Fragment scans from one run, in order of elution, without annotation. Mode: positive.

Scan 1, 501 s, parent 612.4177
ProductMz I
612.4155 1.000
609.3349 0.037
269.1403 0.037
315.0980 0.029
609.4132 0.025
610.3266 0.020
543.2422 0.016
209.0564 0.015
389.1724 0.015
331.0900 0.013
265.1241 0.012
283.2618 0.012
275.0276 0.012
610.4402 0.011
561.2545 0.010
175.1351 0.009
563.3828 0.009
117.0923 0.008

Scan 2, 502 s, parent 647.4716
ProductMz I
337.1061 1.000
647.4714 0.553
338.1117 0.103
645.4368 0.034
645.3611 0.030

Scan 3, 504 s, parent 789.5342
ProductMz I
789.5362 1.000
551.3257 0.020
310.2844 0.017
309.2846 0.012
552.3228 0.011
787.5213 0.011
787.4401 0.011
337.1119 0.009
133.0872 0.009
445.2377 0.008
365.1342 0.008
311.2835 0.007

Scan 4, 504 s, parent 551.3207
ProductMz I
551.3212 1.000
549.3083 0.115
477.2486 0.100
449.2510 0.093
451.2713 0.045
495.2577 0.042
493.2426 0.027
478.2594 0.020
450.2537 0.017
496.2636 0.015
337.0944 0.014
452.2835 0.014
477.1974 0.014
338.1163 0.013

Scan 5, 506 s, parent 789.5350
ProductMz I
789.5383 1.000
551.3165 0.035
309.2789 0.033
337.1060 0.029
445.2385 0.028
787.4490 0.020
786.5053 0.020
365.1440 0.018

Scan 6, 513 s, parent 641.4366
ProductMz I
641.4353 1.000
325.1993 0.088
337.1035 0.070
338.1078 0.019
638.4253 0.018
639.3992 0.016
447.2876 0.011
326.2070 0.010
621.4108 0.009
389.2526 0.008
639.8838 0.007
297.2857 0.007

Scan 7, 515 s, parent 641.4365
ProductMz I
641.4363 1.000
325.1995 0.057
337.1058 0.052
338.1111 0.011
447.3014 0.011
505.3347 0.010
117.0900 0.010
638.4218 0.009
175.1340 0.009
563.3707 0.009
186.1256 0.009
326.2030 0.008
639.4581 0.007
639.3915 0.007
297.2825 0.006
233.1149 0.005

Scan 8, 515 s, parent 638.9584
ProductMz I
325.2002 1.000
337.1046 0.705
309.2784 0.205
175.1344 0.199
505.3364 0.136
326.2040 0.114
233.1769 0.113
310.2847 0.107
635.3932 0.107
117.0936 0.106
390.2534 0.100
186.1254 0.098
447.2980 0.089
111.0805 0.079
371.2307 0.069

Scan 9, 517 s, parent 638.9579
ProductMz I
337.1056 1.000
325.2016 0.857
505.3397 0.290
175.1355 0.230
635.4303 0.197
326.2028 0.182
338.1148 0.182
117.0925 0.168
371.2518 0.168
637.3621 0.163
447.2949 0.162
186.1311 0.149
563.3817 0.149
389.2519 0.138
637.4271 0.136
157.1020 0.128
636.4550 0.128
255.1614 0.125

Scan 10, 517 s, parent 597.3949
ProductMz I
597.3941 1.000
574.3949 0.088
595.4037 0.071
115.0776 0.061
574.8962 0.038
87.0434 0.037
575.3958 0.037
594.3838 0.037
297.2846 0.032

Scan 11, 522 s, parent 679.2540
ProductMz I
365.1373 1.000
337.1060 0.391
366.1406 0.210
677.4434 0.117
338.1096 0.069
367.1452 0.033
676.5002 0.025
162.9082 0.022

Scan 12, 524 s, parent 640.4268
ProductMz I
640.4288 1.000
325.1990 0.299
337.1049 0.187
638.4045 0.038
326.2025 0.037
338.1100 0.035
637.4137 0.030
637.4546 0.027

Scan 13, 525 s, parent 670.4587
ProductMz I
670.4593 1.000
365.1363 0.033
667.4157 0.031
325.2014 0.021
117.0898 0.016
667.5173 0.016
668.4833 0.012
668.4128 0.010
175.1373 0.009
389.2563 0.009
563.3814 0.009
186.1245 0.007
313.1990 0.007
337.1031 0.007
505.3481 0.007
447.2950 0.007

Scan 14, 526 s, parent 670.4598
ProductMz I
670.4595 1.000
365.1399 0.015
325.2014 0.013
667.4077 0.013
505.3400 0.012
117.0924 0.010
447.2994 0.010
389.2552 0.008
175.1375 0.008
667.5197 0.008
668.4090 0.007
563.3825 0.007
668.4447 0.007
331.2139 0.006
366.1360 0.006
667.8970 0.005
371.2401 0.005

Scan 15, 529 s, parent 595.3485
ProductMz I
595.3479 1.000
593.3323 0.267
539.2832 0.093
537.2788 0.080
465.2173 0.054
593.4052 0.044
540.2923 0.044
592.3875 0.029
101.0614 0.028

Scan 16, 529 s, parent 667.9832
ProductMz I
325.2037 1.000
365.1418 0.798
175.1356 0.765
505.3416 0.751
563.3837 0.732
389.2565 0.679
117.0932 0.550
233.1775 0.497
157.1052 0.490
665.4388 0.424
186.1234 0.397
621.4271 0.381
664.4418 0.367
666.4661 0.331
447.3082 0.305
115.0754 0.281

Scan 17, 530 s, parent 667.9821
ProductMz I
407.2045 1.000
447.2972 0.978
325.2021 0.969
665.4860 0.903
365.1367 0.727
563.3745 0.727
505.3344 0.700
665.4128 0.577
186.1256 0.529
366.1446 0.529
175.1317 0.485
117.0942 0.467
331.2141 0.414
313.2022 0.405
337.1086 0.405
233.1742 0.383
389.2492 0.370
621.4124 0.335

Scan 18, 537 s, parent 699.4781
ProductMz I
699.4774 1.000
117.0915 0.028
87.0433 0.019
337.1031 0.018
371.2452 0.014
505.3388 0.014
447.2838 0.014
696.4537 0.013
459.3231 0.012
563.3751 0.011
175.1379 0.010
401.3584 0.009
157.1028 0.009
697.4642 0.009
365.1562 0.009

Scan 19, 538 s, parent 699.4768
ProductMz I
699.4778 1.000
389.2530 0.015
117.0918 0.014
505.3369 0.014
175.1356 0.013
563.3787 0.013
447.2911 0.012
118.0961 0.009
621.4178 0.009
697.4877 0.009
337.1078 0.008
157.1028 0.008
503.3214 0.006
622.4249 0.006
390.2530 0.006
506.3587 0.005
696.4581 0.005

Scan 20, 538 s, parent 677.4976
ProductMz I
365.1374 1.000
337.1059 0.386
117.0924 0.206
108.0874 0.205
366.1404 0.192
175.1327 0.153
233.1757 0.090
157.1214 0.089
115.0769 0.085
137.1073 0.083
99.0824 0.074
338.1153 0.071
87.0475 0.063
166.1285 0.054
675.4882 0.050
367.2743 0.046
118.0965 0.031
337.0489 0.029

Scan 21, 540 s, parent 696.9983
ProductMz I
117.0921 1.000
447.2918 0.829
505.3361 0.747
175.1332 0.668
695.4673 0.661
693.4684 0.655
563.3829 0.651
233.1745 0.589
157.1249 0.566
186.1255 0.562
621.4203 0.510
337.1065 0.470
331.2095 0.464
622.4248 0.447
215.1482 0.415
313.1951 0.401
679.4594 0.378
694.4637 0.378

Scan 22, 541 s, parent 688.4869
ProductMz I
117.0919 1.000
447.2963 0.959
505.3393 0.929
389.2521 0.879
563.3777 0.750
175.1346 0.615
621.4233 0.560
679.4587 0.547
115.0753 0.427
313.1985 0.395
331.2110 0.389
390.2593 0.315
506.3358 0.296
157.1029 0.280
233.1765 0.270
186.1250 0.241
503.3281 0.212
371.2405 0.204

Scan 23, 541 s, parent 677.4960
ProductMz I
365.1376 1.000
337.1069 0.509
117.0923 0.286
366.1403 0.226
108.0863 0.217
175.1333 0.184
115.0766 0.165
87.0457 0.140
157.1238 0.129
137.1071 0.091
338.1089 0.072
99.0813 0.072
233.1757 0.059
367.2679 0.053
675.4909 0.037
97.0671 0.033
59.0533 0.032
166.1276 0.032

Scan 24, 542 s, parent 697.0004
ProductMz I
384.3286 1.000
505.3347 0.575
693.4567 0.399
175.1356 0.377
563.3818 0.357
389.2539 0.352
401.3520 0.352
186.1249 0.324
157.1059 0.279
447.2932 0.243
313.1958 0.234
117.0911 0.211
621.4238 0.204
448.2988 0.193
679.4656 0.177
665.6129 0.172
255.1576 0.159
233.1682 0.151

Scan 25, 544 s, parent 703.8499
ProductMz I
384.3276 1.000
401.3537 0.482
700.4806 0.473
665.5992 0.303
385.3309 0.271
699.9801 0.241
700.9813 0.208
666.6009 0.172
402.3571 0.144
365.1353 0.132
701.4801 0.092
355.2987 0.078
117.0926 0.045
175.1334 0.040
386.3313 0.034
105.0715 0.034
367.3040 0.034
131.0856 0.032

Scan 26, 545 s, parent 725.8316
ProductMz I
725.8318 1.000
723.6064 0.467
723.4016 0.121
723.4873 0.072
438.2925 0.066
117.0909 0.065
723.5432 0.062
133.0857 0.062
447.3000 0.054
233.1769 0.053
429.2866 0.052
187.0949 0.051
563.3761 0.051
186.1248 0.049
157.1224 0.048
371.2365 0.043
380.2507 0.041
680.4728 0.041

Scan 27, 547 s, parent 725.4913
ProductMz I
725.4899 1.000
723.6008 0.263
723.3940 0.232
380.2497 0.078
389.2487 0.062
679.4589 0.059
722.5154 0.055
115.0789 0.053
117.0935 0.051
723.4789 0.051
447.2939 0.050
175.1288 0.049
409.2670 0.048
438.2885 0.046
337.1052 0.046
467.3070 0.045
526.3511 0.044
157.1228 0.040

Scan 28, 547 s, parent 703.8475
ProductMz I
384.3272 1.000
700.4817 0.461
365.1360 0.428
401.3550 0.344
665.5982 0.300
385.3268 0.290
699.9774 0.257
117.0919 0.234
700.9855 0.215
666.6056 0.167
701.5154 0.155
701.4852 0.143
402.3564 0.127
175.1352 0.123
115.0769 0.106
99.0820 0.084
108.0866 0.082
87.0467 0.078

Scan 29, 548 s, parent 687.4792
ProductMz I
684.4532 1.000
684.9550 0.819
685.4563 0.392
115.0769 0.195
685.9547 0.096
445.2820 0.088
117.0918 0.081
389.2539 0.079
387.2350 0.066
503.3229 0.061
175.1334 0.054
621.4169 0.053
185.1173 0.047
679.4628 0.046
311.1827 0.045
505.3322 0.045
661.4480 0.040
561.3552 0.039

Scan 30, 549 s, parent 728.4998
ProductMz I
728.4993 1.000
725.8328 0.238
725.4933 0.183
726.1615 0.177
726.5007 0.089
724.9697 0.071
726.8294 0.023
389.2501 0.021
725.9733 0.019
563.3777 0.019
621.4210 0.017
622.4254 0.017
447.2903 0.014
505.3372 0.013
117.0908 0.012
331.2143 0.011
724.4744 0.009
157.1245 0.009

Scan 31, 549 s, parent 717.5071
ProductMz I
505.3365 1.000
447.2937 0.897
389.2518 0.895
117.0915 0.837
563.3792 0.655
175.1332 0.639
621.4170 0.492
233.1746 0.435
679.4628 0.401
371.2407 0.389
186.1250 0.359
438.2915 0.327
331.2123 0.324
496.3271 0.322
448.2999 0.302
157.1056 0.288
313.1996 0.288
409.2686 0.263

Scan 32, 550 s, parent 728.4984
ProductMz I
728.4990 1.000
725.4966 0.142
725.8335 0.141
726.1682 0.099
726.5004 0.066
724.9661 0.043
726.8373 0.022
389.2498 0.020
117.0920 0.017
505.3357 0.016
447.2933 0.016
679.4612 0.013
563.3804 0.012
621.4266 0.011
157.1065 0.009
175.1319 0.009
186.1257 0.009
725.9619 0.008

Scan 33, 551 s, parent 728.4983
ProductMz I
728.4979 1.000
725.8308 0.112
725.4957 0.086
726.1668 0.063
726.4988 0.038
447.2932 0.022
724.9695 0.021
563.3762 0.018
505.3348 0.017
117.0925 0.017
726.8329 0.015
621.4191 0.011
186.1235 0.010
389.2515 0.010
175.1340 0.010
679.4644 0.009
331.2111 0.008
233.1751 0.006

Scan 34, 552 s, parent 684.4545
ProductMz I
684.4537 1.000
680.9434 0.131
381.3892 0.129
645.6324 0.129
681.4457 0.088
646.6340 0.066
681.9390 0.049
661.4493 0.043
382.3864 0.039
367.1450 0.038
365.1347 0.032
364.3606 0.026
267.0179 0.025
295.0041 0.025
366.1403 0.024
647.6294 0.022
100.1186 0.020
661.9515 0.020

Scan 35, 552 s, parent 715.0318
ProductMz I
505.3340 1.000
447.2944 0.977
389.2542 0.911
117.0914 0.848
563.3783 0.842
679.4613 0.685
175.1330 0.684
621.4213 0.588
233.1766 0.461
313.1987 0.449
331.2089 0.367
115.0760 0.334
186.1248 0.325
506.3401 0.255
622.4199 0.236
157.1043 0.230
157.1224 0.229
371.2426 0.221

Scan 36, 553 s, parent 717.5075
ProductMz I
447.2937 1.000
389.2525 0.744
117.0918 0.646
505.3349 0.639
621.4212 0.544
175.1345 0.533
563.3807 0.459
679.4615 0.427
331.2120 0.320
233.1747 0.296
157.1048 0.275
186.1245 0.260
115.0764 0.233
313.1983 0.230
564.3783 0.205
371.2386 0.205
390.2548 0.203
448.2955 0.199

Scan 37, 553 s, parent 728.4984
ProductMz I
728.4984 1.000
725.8307 0.086
725.4967 0.062
726.1656 0.060
726.5056 0.030
505.3347 0.019
447.2878 0.016
117.0908 0.012
621.4208 0.012
724.9692 0.011
389.2545 0.011
679.4637 0.011
175.1336 0.010
186.1268 0.010
157.1050 0.010
563.3784 0.009
726.8421 0.009
233.1763 0.008

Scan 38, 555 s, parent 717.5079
ProductMz I
389.2521 1.000
447.2929 0.967
505.3351 0.748
563.3792 0.695
115.0766 0.689
621.4198 0.682
175.1334 0.656
117.0913 0.625
679.4631 0.464
157.1046 0.450
313.1989 0.369
331.2096 0.343
186.1254 0.328
445.2777 0.323
233.1764 0.309
503.3206 0.276
506.3383 0.250
371.2421 0.248

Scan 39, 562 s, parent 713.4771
ProductMz I
713.4758 1.000
117.0920 0.066
175.1345 0.066
389.2534 0.062
447.2942 0.060
108.0879 0.058
505.3380 0.052
711.4280 0.047
115.0760 0.040
563.3722 0.039
621.4187 0.039
166.1287 0.038
387.2332 0.036
679.4628 0.036
337.1045 0.033
690.4736 0.031
186.1236 0.029
690.9745 0.029

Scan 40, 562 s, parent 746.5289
ProductMz I
447.2953 1.000
117.0915 0.818
505.3362 0.679
389.2525 0.663
563.3777 0.656
175.1328 0.586
621.4218 0.582
679.4602 0.493
233.1756 0.366
737.5027 0.345
331.2108 0.328
157.1039 0.322
186.1246 0.298
157.1233 0.283
313.1991 0.271
744.8435 0.264
680.4653 0.261
506.3392 0.261

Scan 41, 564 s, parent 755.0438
ProductMz I
389.2494 1.000
447.2912 0.974
563.3768 0.949
175.1326 0.911
621.4206 0.902
186.1241 0.878
505.3362 0.860
117.0910 0.671
679.4686 0.596
737.4994 0.539
313.2000 0.488
157.1029 0.486
331.2091 0.478
215.1460 0.468
503.3198 0.423
564.3842 0.378
233.1765 0.352
115.0744 0.329

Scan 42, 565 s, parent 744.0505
ProductMz I
447.2950 1.000
505.3356 0.785
389.2515 0.770
117.0913 0.680
563.3791 0.590
621.4181 0.579
679.4636 0.541
175.1337 0.533
115.0754 0.502
737.5062 0.434
331.2108 0.342
186.1242 0.299
313.2016 0.291
157.1221 0.254
233.1768 0.250
157.1055 0.242
503.3219 0.233
445.2766 0.214

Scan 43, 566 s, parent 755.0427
ProductMz I
447.2946 1.000
505.3368 0.987
389.2528 0.898
563.3769 0.751
679.4628 0.663
175.1318 0.624
117.0925 0.620
186.1259 0.585
737.5018 0.567
621.4240 0.501
157.1036 0.482
115.0751 0.362
331.2115 0.298
445.2730 0.294
506.3464 0.267
233.1717 0.241
390.2592 0.241
371.2427 0.235

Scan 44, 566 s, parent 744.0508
ProductMz I
447.2942 1.000
389.2524 0.818
505.3362 0.799
117.0911 0.726
621.4182 0.640
115.0758 0.608
175.1333 0.569
563.3760 0.526
679.4620 0.500
331.2116 0.435
737.5071 0.398
445.2777 0.395
233.1763 0.351
503.3211 0.346
387.2370 0.308
564.3807 0.280
313.2014 0.267
157.1046 0.245

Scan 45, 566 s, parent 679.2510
ProductMz I
365.1378 1.000
337.1062 0.467
366.1417 0.229
338.1085 0.082
677.4622 0.056
677.4066 0.043
117.0907 0.035
365.0723 0.028
676.9407 0.022
367.1440 0.022
339.1169 0.021
676.4482 0.020

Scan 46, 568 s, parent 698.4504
ProductMz I
698.4518 1.000
675.4446 0.088
384.3271 0.069
401.3576 0.055
533.3267 0.038
233.1751 0.037
337.1107 0.029
101.0599 0.028
117.0913 0.028

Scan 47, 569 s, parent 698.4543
ProductMz I
698.4489 1.000
384.3281 0.116
675.9541 0.100
337.1081 0.080
675.4464 0.070
175.1333 0.056
101.0591 0.052
646.4147 0.050
401.3434 0.049

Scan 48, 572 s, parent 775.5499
ProductMz I
447.2946 1.000
117.0923 0.798
505.3370 0.797
389.2532 0.743
621.4211 0.663
563.3776 0.598
175.1323 0.515
679.4618 0.513
737.5037 0.456
157.1064 0.351
233.1725 0.305
186.1242 0.297
564.3810 0.255
331.2135 0.243
115.0751 0.235
99.0810 0.230
371.2410 0.197
680.4618 0.190

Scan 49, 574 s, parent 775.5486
ProductMz I
447.2936 1.000
505.3357 0.820
389.2533 0.749
563.3782 0.699
117.0917 0.641
621.4196 0.631
175.1327 0.605
679.4603 0.510
186.1249 0.390
737.5031 0.380
233.1763 0.348
331.2101 0.298
448.2988 0.281
506.3397 0.272
115.0761 0.259
313.1990 0.251
157.1061 0.242
371.2408 0.215

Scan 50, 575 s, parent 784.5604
ProductMz I
563.3773 1.000
447.2930 0.902
679.4629 0.864
621.4176 0.716
505.3307 0.708
389.2524 0.686
117.0919 0.670
175.1331 0.593
725.8282 0.557
186.1220 0.532
737.5015 0.453
233.1726 0.430
726.1652 0.352
725.4962 0.324
157.1026 0.296
506.3438 0.246
99.0807 0.228
503.3226 0.226

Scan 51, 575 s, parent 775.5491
ProductMz I
447.2943 1.000
389.2522 0.872
505.3364 0.813
621.4200 0.660
563.3792 0.653
117.0921 0.651
175.1334 0.608
679.4602 0.595
737.5046 0.386
115.0761 0.373
233.1757 0.360
186.1241 0.335
157.1044 0.314
331.2103 0.299
157.1226 0.275
564.3807 0.260
506.3396 0.257
622.4240 0.254

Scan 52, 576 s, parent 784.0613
ProductMz I
447.2951 1.000
389.2521 0.983
621.4207 0.962
505.3330 0.916
117.0924 0.852
563.3770 0.736
175.1331 0.528
725.8308 0.516
186.1254 0.475
679.4660 0.453
737.5031 0.436
157.1044 0.426
726.1653 0.423
115.0745 0.397
503.3241 0.370
738.5145 0.369
337.1024 0.327
622.4261 0.324

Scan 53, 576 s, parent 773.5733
ProductMz I
447.2957 1.000
389.2526 0.845
563.3798 0.776
505.3367 0.771
117.0920 0.734
621.4201 0.690
679.4616 0.644
175.1336 0.541
737.5057 0.412
186.1249 0.375
115.0767 0.366
157.1045 0.330
313.1992 0.300
233.1764 0.281
506.3400 0.255
622.4262 0.252
331.2092 0.244
564.3824 0.223

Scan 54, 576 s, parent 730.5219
ProductMz I
727.4739 1.000
727.9760 0.973
728.4767 0.503
175.1351 0.173
108.0866 0.166
728.9810 0.165
117.0910 0.145
195.1505 0.097
137.1078 0.086
233.1796 0.081
621.4261 0.069
447.2958 0.069
166.1306 0.067
115.0745 0.064
186.1277 0.061
475.2864 0.061
99.0835 0.059
505.3319 0.059

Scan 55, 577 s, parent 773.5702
ProductMz I
447.2933 1.000
505.3349 0.889
389.2518 0.824
117.0919 0.733
563.3784 0.699
621.4182 0.551
175.1346 0.505
679.4604 0.458
737.5032 0.432
115.0767 0.377
186.1243 0.310
157.1064 0.289
99.0809 0.282
233.1753 0.281
331.2097 0.270
448.2972 0.258
622.4230 0.242
445.2763 0.229

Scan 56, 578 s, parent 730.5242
ProductMz I
727.4729 1.000
727.9747 0.805
728.4719 0.366
117.0910 0.135
108.0867 0.119
728.9819 0.117
175.1318 0.112
157.1259 0.082
679.4620 0.081
389.2542 0.076
115.0751 0.072
233.1786 0.072
186.1212 0.069
137.1104 0.067
87.0446 0.066
505.3433 0.059
447.2974 0.058
621.4196 0.054

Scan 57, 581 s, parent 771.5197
ProductMz I
771.5172 1.000
447.2914 0.177
505.3338 0.138
389.2527 0.132
175.1340 0.122
621.4171 0.122
115.0755 0.113
563.3791 0.089
679.4564 0.089
233.1755 0.086
117.0935 0.086
445.2793 0.075
387.2351 0.067
737.5021 0.067
561.3615 0.064
677.4445 0.057
503.3177 0.050
157.1237 0.050

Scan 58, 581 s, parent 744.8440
ProductMz I
744.8439 1.000
87.0464 0.068
117.0931 0.065
438.2868 0.062
409.2631 0.057
554.3767 0.043
467.3174 0.041
742.4744 0.040
496.3294 0.037
175.1329 0.034
186.1239 0.034
108.0882 0.033
380.2460 0.032
157.1238 0.030
291.2180 0.028
737.4974 0.028
467.8205 0.026

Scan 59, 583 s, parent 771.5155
ProductMz I
771.5172 1.000
389.2502 0.099
563.3810 0.081
447.2936 0.075
679.4594 0.072
117.0918 0.068
505.3321 0.065
621.4140 0.062
445.2754 0.051
387.2371 0.050
157.1199 0.047
737.5077 0.046
175.1350 0.045
115.0748 0.044
561.3660 0.043
233.1768 0.037
331.2095 0.034
371.2415 0.031

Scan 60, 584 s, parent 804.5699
ProductMz I
505.3340 1.000
117.0920 0.947
447.2936 0.878
563.3760 0.791
389.2527 0.704
175.1329 0.669
679.4621 0.669
621.4196 0.608
745.1810 0.482
186.1262 0.450
157.1027 0.438
737.4986 0.430
744.8481 0.400
745.5148 0.392
233.1758 0.372
115.0768 0.357
680.4648 0.357
331.2094 0.345

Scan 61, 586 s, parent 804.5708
ProductMz I
447.2935 1.000
117.0921 0.901
621.4202 0.750
563.3763 0.741
505.3380 0.731
389.2527 0.723
175.1337 0.600
679.4628 0.548
737.5057 0.507
233.1760 0.492
186.1252 0.455
157.1041 0.436
744.8421 0.319
745.1809 0.311
331.2104 0.309
157.1208 0.302
622.4227 0.295
745.5162 0.276

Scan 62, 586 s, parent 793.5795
ProductMz I
117.0919 1.000
175.1336 0.981
108.0868 0.772
157.1232 0.461
115.0762 0.428
233.1740 0.422
137.1074 0.398
87.0454 0.318
166.1281 0.233
99.0811 0.221
367.2700 0.144
195.1499 0.125
159.1386 0.116
309.2276 0.101
425.3152 0.092
118.0943 0.075
97.0660 0.072
101.0989 0.069

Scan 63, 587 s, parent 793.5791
ProductMz I
117.0921 1.000
175.1335 0.894
108.0866 0.720
115.0762 0.599
233.1748 0.537
157.1232 0.408
99.0814 0.368
137.1068 0.356
87.0458 0.325
166.1278 0.174
291.2180 0.170
425.3114 0.143
59.0535 0.118
367.2694 0.115
309.2303 0.104
101.0962 0.097
744.8430 0.073
234.1815 0.071

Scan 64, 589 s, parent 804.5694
ProductMz I
447.2934 1.000
505.3372 0.829
389.2534 0.778
621.4192 0.726
563.3788 0.692
117.0913 0.660
679.4612 0.596
175.1324 0.584
737.5046 0.487
115.0761 0.405
795.5472 0.390
233.1759 0.322
331.2122 0.314
186.1252 0.313
157.1231 0.293
506.3398 0.263
157.1047 0.259
445.2790 0.257

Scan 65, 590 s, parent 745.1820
ProductMz I
745.1779 1.000
117.0910 0.034
679.4630 0.032
438.2864 0.029
496.3237 0.029
554.3685 0.028
409.2648 0.027
175.1330 0.026
447.2926 0.022
563.3820 0.022
438.7932 0.021
467.3066 0.020
87.0438 0.019
737.5085 0.018
203.0947 0.018
99.0809 0.017
371.2405 0.017
380.7450 0.016

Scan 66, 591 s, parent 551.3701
ProductMz I
551.3702 1.000
174.0750 0.159
203.0962 0.076
209.0322 0.075
261.1342 0.070
494.0040 0.065
155.0808 0.047
447.2950 0.046
233.1075 0.041

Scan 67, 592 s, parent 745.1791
ProductMz I
745.1801 1.000
467.3090 0.065
117.0927 0.048
409.2688 0.040
438.2950 0.039
737.5096 0.038
380.2490 0.032
447.2995 0.032
525.8581 0.031
583.3903 0.026
679.4617 0.026
496.3310 0.025
505.3408 0.024
157.1049 0.022
467.8076 0.021
233.1727 0.021
439.2924 0.019
157.1261 0.019

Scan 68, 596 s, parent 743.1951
ProductMz I
447.3013 1.000
467.3077 0.895
438.2875 0.734
621.4247 0.640
737.4990 0.553
525.3421 0.549
380.2440 0.531
409.2694 0.517
117.0924 0.513
583.3934 0.502
563.3860 0.433
409.7771 0.415
554.3755 0.411
389.2502 0.407
337.1029 0.404
467.8179 0.389
87.0450 0.382
203.0975 0.378

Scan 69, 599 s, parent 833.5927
ProductMz I
447.2948 1.000
117.0920 0.993
389.2498 0.957
621.4189 0.841
679.4625 0.798
505.3361 0.765
563.3766 0.750
737.5042 0.732
175.1336 0.623
115.0760 0.495
795.5468 0.434
186.1257 0.409
157.1044 0.356
233.1756 0.353
157.1215 0.313
313.1967 0.311
561.3646 0.284
680.4742 0.272

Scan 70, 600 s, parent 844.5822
ProductMz I
844.5806 1.000
447.2933 0.021
505.3355 0.018
621.4193 0.017
389.2509 0.017
175.1314 0.015
795.5518 0.013
737.5020 0.012
679.4581 0.012
563.3739 0.012
117.0907 0.010
186.1250 0.010
157.1064 0.009
273.1847 0.008
448.2968 0.008
738.4946 0.008
115.0760 0.007
215.1436 0.007

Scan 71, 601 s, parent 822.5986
ProductMz I
117.0917 1.000
175.1338 0.926
108.0868 0.855
233.1760 0.525
115.0758 0.462
157.1220 0.408
137.1066 0.354
87.0456 0.328
99.0807 0.240
166.1283 0.167
367.2710 0.159
309.2288 0.144
195.1496 0.121
291.2221 0.118
425.3117 0.116
251.1847 0.110
176.1339 0.099
483.3556 0.097

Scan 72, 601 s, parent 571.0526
ProductMz I
571.0522 1.000
203.0940 0.042
447.2950 0.032
174.0741 0.031
232.1160 0.028
249.0621 0.028
337.1113 0.021
347.1306 0.020
204.0911 0.020
233.1155 0.020
262.1355 0.017
247.0466 0.016
251.0596 0.016
563.3769 0.014
569.3756 0.014
445.2839 0.013
467.3074 0.013
261.1311 0.013

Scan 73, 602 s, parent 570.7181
ProductMz I
570.7181 1.000
249.0634 0.045
232.1118 0.043
174.0724 0.033
175.0705 0.028
233.1134 0.027
209.0307 0.025
203.0913 0.025
204.0906 0.023
389.2485 0.021
154.0583 0.020
563.3769 0.020
247.0463 0.019
481.2305 0.019
261.1314 0.019
447.2931 0.018
569.0443 0.017
505.3434 0.016

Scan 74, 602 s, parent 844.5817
ProductMz I
844.5812 1.000
621.4165 0.018
563.3818 0.018
505.3327 0.017
679.4629 0.016
795.5408 0.015
117.0926 0.015
389.2495 0.015
186.1245 0.012
447.2904 0.011
175.1357 0.011
737.5024 0.009
157.1017 0.009
564.3834 0.009
233.1738 0.008
506.3381 0.008
738.5044 0.007
115.0783 0.007

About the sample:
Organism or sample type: Homo sapiens
Mass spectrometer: maXis
Preparation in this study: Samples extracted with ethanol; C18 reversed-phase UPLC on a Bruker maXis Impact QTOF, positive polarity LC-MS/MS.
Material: skin swab
Method: C18 RP-UPLC maXis Impact positive mode
Clinical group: healthy late preterm infant
